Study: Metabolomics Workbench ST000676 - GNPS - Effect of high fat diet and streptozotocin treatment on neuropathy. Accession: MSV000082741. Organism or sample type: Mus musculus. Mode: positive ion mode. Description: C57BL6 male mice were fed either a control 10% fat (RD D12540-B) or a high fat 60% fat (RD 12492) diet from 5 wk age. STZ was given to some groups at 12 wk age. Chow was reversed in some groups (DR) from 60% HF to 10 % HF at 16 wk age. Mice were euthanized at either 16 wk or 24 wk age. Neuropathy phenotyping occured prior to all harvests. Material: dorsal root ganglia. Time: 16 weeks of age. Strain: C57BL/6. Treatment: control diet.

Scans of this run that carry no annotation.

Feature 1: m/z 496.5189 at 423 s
59.0632 20
414.2670 15
438.4705 100
461.4561 5
478.2418 7
478.4851 10
479.3917 5
479.4880 37

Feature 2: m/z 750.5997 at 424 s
184.0726 23
185.0750 11
186.0772 8
313.2739 54
314.2748 58
315.2800 25
361.2724 26
364.2624 6
387.2884 17
390.2748 17
551.4990 18
552.5050 29
553.5107 100
570.5266 10
571.5040 7
571.5247 15
609.5237 10
733.5673 4
733.5995 4

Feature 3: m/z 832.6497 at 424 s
184.0727 14
649.5142 9
773.5054 9
774.5968 100

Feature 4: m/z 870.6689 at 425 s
184.0724 6
685.6114 100
812.6124 72

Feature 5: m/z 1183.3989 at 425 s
272.1308 6
289.1433 21
402.2267 9
713.3819 7
713.4234 7
715.3813 7
746.5723 7
887.5699 8
915.4675 8
937.0932 32
937.6040 10
1014.5404 10
1050.1755 10
1087.3280 22
1087.6827 10
1120.3466 41
1120.3708 7
1120.6836 100
1121.0310 9
1123.6942 6
1139.7056 22
1173.2694 15
1173.7288 11
1173.8020 11
1177.7177 27
1178.0175 19
1178.0544 25
1179.6284 13

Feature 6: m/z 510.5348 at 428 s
59.0647 6
83.0860 4
284.3014 4
452.4867 100
493.5010 11
510.5287 53

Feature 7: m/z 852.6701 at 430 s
184.0703 5
301.1393 7
574.5145 100
784.5645 4
792.5352 6
794.5848 4
794.6080 6
852.6616 27

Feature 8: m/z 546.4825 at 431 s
310.3503 4
338.3808 59
380.3783 5
380.3878 20
380.4197 5
528.4718 34
528.4885 44
546.4890 100

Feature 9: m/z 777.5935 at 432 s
294.3156 6
385.2744 89
386.2771 100
392.2913 48
393.2973 42
509.2846 7
636.5419 48
759.5635 7
775.0750 5

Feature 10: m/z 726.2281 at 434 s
339.2888 100
390.2826 32
563.5208 52
587.5286 13
683.5011 28

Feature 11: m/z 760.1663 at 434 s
184.0727 100

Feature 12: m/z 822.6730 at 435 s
184.0722 45
681.5758 7
763.5999 13
764.6017 100
